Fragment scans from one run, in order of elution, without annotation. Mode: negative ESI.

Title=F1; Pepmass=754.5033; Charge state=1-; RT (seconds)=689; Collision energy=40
#mass,Int. %
78.9586,18
152.9970,19
295.2310,17
300.9864,100
424.3932,15
506.1054,16
711.2265,35

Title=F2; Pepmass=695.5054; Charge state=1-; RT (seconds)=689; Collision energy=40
#mass,Int. %
78.9579,58
96.9691,6
152.9951,53
279.2334,100
300.9698,7
301.0104,12
415.2254,42
425.1442,4
433.2433,13
462.1012,5
643.0118,4

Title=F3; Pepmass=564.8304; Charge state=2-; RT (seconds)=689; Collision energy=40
#mass,Int. %
118.9663,4
146.9602,44
174.9554,100
207.3034,2
279.2336,9
300.9682,7
301.0109,10
304.9143,65
310.9262,2
326.3317,3
434.8727,45
496.8713,3
504.3093,9
564.8362,5
710.7325,4
710.8617,3
734.7469,2
1118.3442,2

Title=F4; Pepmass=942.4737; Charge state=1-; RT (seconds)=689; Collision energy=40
#mass,Int. %
83.0549,33
221.7601,39
300.9670,100
301.0201,66
487.7562,34
502.4473,37
813.0697,38

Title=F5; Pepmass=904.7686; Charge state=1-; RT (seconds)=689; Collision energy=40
#mass,Int. %
89.9162,14
176.8566,13
301.0030,100
396.9332,17
492.0147,15
710.7941,26
710.9271,31

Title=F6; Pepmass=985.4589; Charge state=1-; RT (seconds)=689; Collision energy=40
#mass,Int. %
83.8890,8
84.0301,9
116.0961,10
125.0600,8
144.0887,10
214.2280,100
214.2543,39
248.8667,11
300.9875,43
373.0894,10
381.0226,10
499.3681,9

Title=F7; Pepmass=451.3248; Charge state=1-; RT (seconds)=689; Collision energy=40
#mass,Int. %
110.9755,10
146.9613,12
150.9552,16
174.9578,14
176.9105,5
178.9483,35
246.9396,17
255.9150,6
300.9971,51
304.9176,10
323.1714,8
337.1879,12
451.3267,100

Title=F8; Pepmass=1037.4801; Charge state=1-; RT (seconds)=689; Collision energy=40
#mass,Int. %
171.0692,28
183.9730,30
221.7475,53
238.0873,28
300.9612,74
301.0161,100
469.5331,33
711.2141,33
931.2692,33

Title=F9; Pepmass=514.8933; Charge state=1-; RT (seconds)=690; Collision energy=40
#mass,Int. %
118.9669,3
146.9603,46
174.9315,3
174.9554,100
220.0970,3
242.9435,46
310.9313,17

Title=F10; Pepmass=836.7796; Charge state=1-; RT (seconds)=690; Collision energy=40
#mass,Int. %
77.9043,21
78.9584,44
107.0296,17
132.0252,23
300.9782,100
301.0219,33
710.6947,46

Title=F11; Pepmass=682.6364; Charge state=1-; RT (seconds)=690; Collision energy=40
#mass,Int. %
52.0333,7
174.2198,8
175.1217,7
224.0595,8
289.9840,8
300.9709,30
301.0127,17
337.3522,22
383.3566,15
431.2999,10
487.7540,8
488.1285,9
682.6367,100

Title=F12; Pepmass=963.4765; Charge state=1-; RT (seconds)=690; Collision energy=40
#mass,Int. %
67.9245,4
134.7609,4
175.8776,5
213.4790,100
300.9934,27

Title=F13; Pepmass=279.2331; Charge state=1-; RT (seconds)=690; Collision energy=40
#mass,Int. %
72.0514,1
92.9665,2
104.9595,2
106.9275,1
118.9661,2
120.9612,32
134.9773,2
136.9316,5
146.9602,16
148.9565,45
164.9265,12
166.9352,1
174.9553,16
190.9930,1
194.9301,4
205.9677,1
214.2293,1
218.9889,2
220.2427,1
222.9248,10
238.9952,2
250.9198,16
259.0011,1
277.7328,1
279.2330,100

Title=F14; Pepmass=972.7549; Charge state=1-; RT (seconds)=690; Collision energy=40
#mass,Int. %
96.8656,12
295.7212,12
300.9802,100
532.7163,13
575.5970,14
710.5779,17
710.7098,29

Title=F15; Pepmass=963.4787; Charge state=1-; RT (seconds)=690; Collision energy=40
#mass,Int. %
72.2331,15
72.3808,17
117.1464,17
216.8706,15
218.4753,100
234.7189,16
300.9842,34
302.6132,18

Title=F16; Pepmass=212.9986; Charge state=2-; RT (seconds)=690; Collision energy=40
#mass,Int. %
51.2542,14
61.2526,11
62.5090,27
62.6494,14
68.9949,20
74.5279,11
76.6449,13
92.9109,11
96.0251,12
144.9905,16
164.9982,19
166.9952,36
172.9868,18
173.0030,21
192.9927,44
193.0105,18
212.9967,89
300.9939,100
389.6363,13

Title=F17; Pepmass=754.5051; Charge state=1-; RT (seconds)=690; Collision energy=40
#mass,Int. %
130.9510,27
163.1087,28
191.9621,28
233.7682,29
279.2345,46
300.9674,56
301.0099,100
310.9811,29
547.3625,29

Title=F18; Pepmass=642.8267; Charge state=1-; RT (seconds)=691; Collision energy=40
#mass,Int. %
136.1009,60
221.7507,91
236.9042,50
300.9698,100
301.0231,76
308.7206,54
329.1782,50
392.7280,51
458.4140,55
491.3273,54
530.9882,56
585.3369,67
617.9331,55

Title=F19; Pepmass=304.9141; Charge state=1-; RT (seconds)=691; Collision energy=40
#mass,Int. %
118.9652,11
146.9603,67
174.9555,100
304.9143,10

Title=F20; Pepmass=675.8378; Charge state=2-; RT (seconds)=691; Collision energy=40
#mass,Int. %
219.5668,20
300.9665,45
301.0079,100
318.9471,18
389.3805,19
703.6426,21
710.0154,51
1204.6184,21

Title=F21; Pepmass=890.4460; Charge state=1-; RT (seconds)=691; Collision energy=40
#mass,Int. %
114.0028,12
136.8490,12
166.0641,11
300.9812,100
301.0230,26
710.4955,14
710.6138,27
820.8585,14

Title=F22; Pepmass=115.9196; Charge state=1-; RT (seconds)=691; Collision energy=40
#mass,Int. %
61.1719,7
62.3997,14
65.0193,8
99.9260,24
115.9194,100

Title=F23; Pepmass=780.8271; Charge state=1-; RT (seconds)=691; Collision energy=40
#mass,Int. %
85.9997,22
150.9221,22
163.9669,23
300.9631,28
300.9982,100
322.2971,22
566.4066,24
630.9178,23

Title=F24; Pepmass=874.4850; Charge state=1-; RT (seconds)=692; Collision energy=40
#mass,Int. %
154.9579,11
164.1678,12
204.0535,12
215.9268,19
215.9523,100
301.0016,23
463.5569,11
495.2319,11
496.5660,13
524.7000,11
538.9734,12
550.3899,10
787.3144,12
792.1439,12

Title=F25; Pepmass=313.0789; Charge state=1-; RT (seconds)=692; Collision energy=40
#mass,Int. %
74.9901,16
91.0210,73
93.0008,7
115.9204,6
118.9661,16
126.9563,5
130.9438,6
139.8749,5
146.9605,70
148.9548,8
148.9661,21
150.9539,6
154.9504,28
174.9555,100
176.9613,48
178.9502,8
182.9460,47
214.8417,5
215.8949,5
215.9298,20
215.9726,5
221.7585,8
242.9847,5
244.9493,6
244.9870,6
252.9915,7
273.0052,5
301.0043,8

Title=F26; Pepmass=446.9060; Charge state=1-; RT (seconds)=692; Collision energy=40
#mass,Int. %
118.9653,4
146.9603,47
174.9306,2
174.9555,100
242.9435,45
301.0106,2
310.9319,7

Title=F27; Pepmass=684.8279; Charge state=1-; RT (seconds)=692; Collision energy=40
#mass,Int. %
149.0728,18
262.0143,19
275.9077,18
300.9832,100
346.2416,20
406.8700,23

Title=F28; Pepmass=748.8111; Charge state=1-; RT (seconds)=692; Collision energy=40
#mass,Int. %
78.9585,27
152.9970,26
215.7668,66
215.7930,32
255.2327,47
256.2404,36
281.2488,100
282.2519,74
301.0002,22
305.3661,9

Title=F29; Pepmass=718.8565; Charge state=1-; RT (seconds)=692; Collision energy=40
#mass,Int. %
80.0792,14
162.1423,14
255.2363,14
300.9884,100
479.2231,15
709.6913,24

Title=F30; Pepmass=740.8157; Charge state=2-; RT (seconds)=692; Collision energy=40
#mass,Int. %
152.9950,55
153.9983,7
154.9989,6
253.2175,2
279.2329,100
280.2363,79
281.2411,42
301.0072,4
458.2662,2
459.2711,3
460.2748,3

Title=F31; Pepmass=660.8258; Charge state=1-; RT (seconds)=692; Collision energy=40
#mass,Int. %
59.8928,24
65.9482,24
142.1332,26
300.9699,100
301.0135,81
549.1974,26
647.6871,26

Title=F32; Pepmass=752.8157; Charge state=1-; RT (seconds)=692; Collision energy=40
#mass,Int. %
57.9655,28
221.7526,58
300.9456,44
300.9639,48
301.0094,100
321.2349,30
452.7331,41
456.0830,35
472.3268,30
514.5734,31
658.0801,30
709.6241,32
733.4229,33

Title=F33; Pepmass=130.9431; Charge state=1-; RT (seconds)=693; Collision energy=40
#mass,Int. %
62.4784,100
71.0757,43
74.8803,40

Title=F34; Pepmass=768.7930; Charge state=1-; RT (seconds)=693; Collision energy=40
#mass,Int. %
59.1098,6
62.4244,13
83.8931,6
87.5721,6
123.6241,6
149.8002,7
208.5441,6
214.4730,100
300.9782,16
304.9172,8

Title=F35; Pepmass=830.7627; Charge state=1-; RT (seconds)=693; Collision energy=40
#mass,Int. %
59.9836,19
221.7527,44
221.7849,20
300.9322,35
300.9956,100
353.1274,24

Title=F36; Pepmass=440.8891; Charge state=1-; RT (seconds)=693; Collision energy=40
#mass,Int. %
118.9652,6
146.9603,69
174.9554,100
300.9705,3
301.0126,3
304.9142,93

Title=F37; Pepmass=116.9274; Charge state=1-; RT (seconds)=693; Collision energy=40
#mass,Int. %
62.5064,34
67.6670,12
81.8340,12
99.9254,18
116.9275,100

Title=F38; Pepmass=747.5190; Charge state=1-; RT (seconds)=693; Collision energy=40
#mass,Int. %
78.9577,17
101.9370,3
152.9953,15
160.0420,3
171.0081,4
215.2435,6
215.2685,29
255.2328,52
279.2370,3
281.2490,100
300.9821,9
354.8307,3
520.4679,3
675.6245,3
747.5149,15

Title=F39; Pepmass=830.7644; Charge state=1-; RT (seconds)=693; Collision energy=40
#mass,Int. %
62.0650,14
169.9501,12
287.7004,15
300.9806,100
302.8988,13
517.0291,11
534.3851,13
709.9645,29

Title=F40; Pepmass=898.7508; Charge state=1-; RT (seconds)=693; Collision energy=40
#mass,Int. %
84.1110,35
286.6858,30
300.9740,100
301.0154,63
365.8873,35

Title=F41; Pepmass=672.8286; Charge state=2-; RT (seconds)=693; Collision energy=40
#mass,Int. %
152.9953,100
158.5203,23
221.7238,35
221.7442,46
221.7668,21
255.2321,96
256.2354,61
279.2303,23
280.2369,39
300.9532,27
301.0046,68
392.2285,30
484.0204,24
543.7507,21
711.9093,32

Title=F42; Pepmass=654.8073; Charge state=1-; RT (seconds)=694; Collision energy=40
#mass,Int. %
300.9767,100
334.7230,30
456.4551,25
478.3019,32

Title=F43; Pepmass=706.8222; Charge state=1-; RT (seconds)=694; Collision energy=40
#mass,Int. %
84.0942,21
146.9606,45
174.9574,78
217.9833,41
218.0099,100
230.1811,21
240.9975,25
300.9958,43
304.9163,37
361.1411,23
434.8776,57
531.7787,20

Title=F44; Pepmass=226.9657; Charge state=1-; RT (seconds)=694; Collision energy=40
#mass,Int. %
70.9977,5
86.9926,9
102.9876,12
114.9876,17
130.9827,80
142.9930,2
158.9566,3
158.9778,100
162.9997,2
178.9939,2

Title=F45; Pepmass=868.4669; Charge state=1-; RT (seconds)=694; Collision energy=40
#mass,Int. %
156.8755,9
214.1748,56
214.2008,100
300.9962,39
302.6909,11
365.8441,11
557.6014,10
734.7286,10

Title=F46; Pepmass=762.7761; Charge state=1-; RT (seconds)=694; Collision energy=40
#mass,Int. %
58.0310,18
78.0331,16
135.0599,15
140.0241,15
300.9763,100
301.0182,30
377.7321,15
386.4493,15
507.0640,20
561.9276,17
709.7189,43

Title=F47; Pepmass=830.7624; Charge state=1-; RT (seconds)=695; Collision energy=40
#mass,Int. %
71.0805,9
154.0815,9
215.1745,100
215.2000,18
242.9263,10
300.9924,34
321.7007,9
328.6670,11
356.7271,10
358.2772,10
540.9728,10

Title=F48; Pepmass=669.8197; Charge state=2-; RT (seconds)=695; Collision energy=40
#mass,Int. %
119.4312,6
198.0901,7
213.8100,100
300.9688,14
301.0106,16
847.2006,7

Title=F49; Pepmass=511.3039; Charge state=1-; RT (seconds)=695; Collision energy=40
#mass,Int. %
78.9584,11
79.0609,4
118.9663,6
131.9073,5
146.9604,50
148.9663,7
152.9948,32
174.9554,74
176.9608,23
216.2664,15
283.2647,92
296.3712,5
300.9822,9
304.9136,28
306.9167,63
312.9071,6
352.3189,5
442.8653,6
511.3040,100

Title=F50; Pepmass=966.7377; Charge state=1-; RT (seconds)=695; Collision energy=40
#mass,Int. %
116.9352,10
125.9508,12
217.0907,100
300.9836,30
358.4167,13
525.7990,13

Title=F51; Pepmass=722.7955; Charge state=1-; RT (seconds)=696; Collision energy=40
#mass,Int. %
122.9842,28
187.8077,25
239.1511,31
282.1017,29
300.9721,100
301.0129,57
301.0447,29

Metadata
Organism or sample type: Triticum aestivum
Instrument: Thermo Q Exactive HF-X Orbitrap
Sample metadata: extract: 80% methanol; strain: Zhoumai 22; method: negative polarity, C18; material: grain; chromatography: Reversed phase; Thermo Hypersil GOLD C18 (100 x 2.1mm, 1.9um); cultivar: ZM22
Dataset: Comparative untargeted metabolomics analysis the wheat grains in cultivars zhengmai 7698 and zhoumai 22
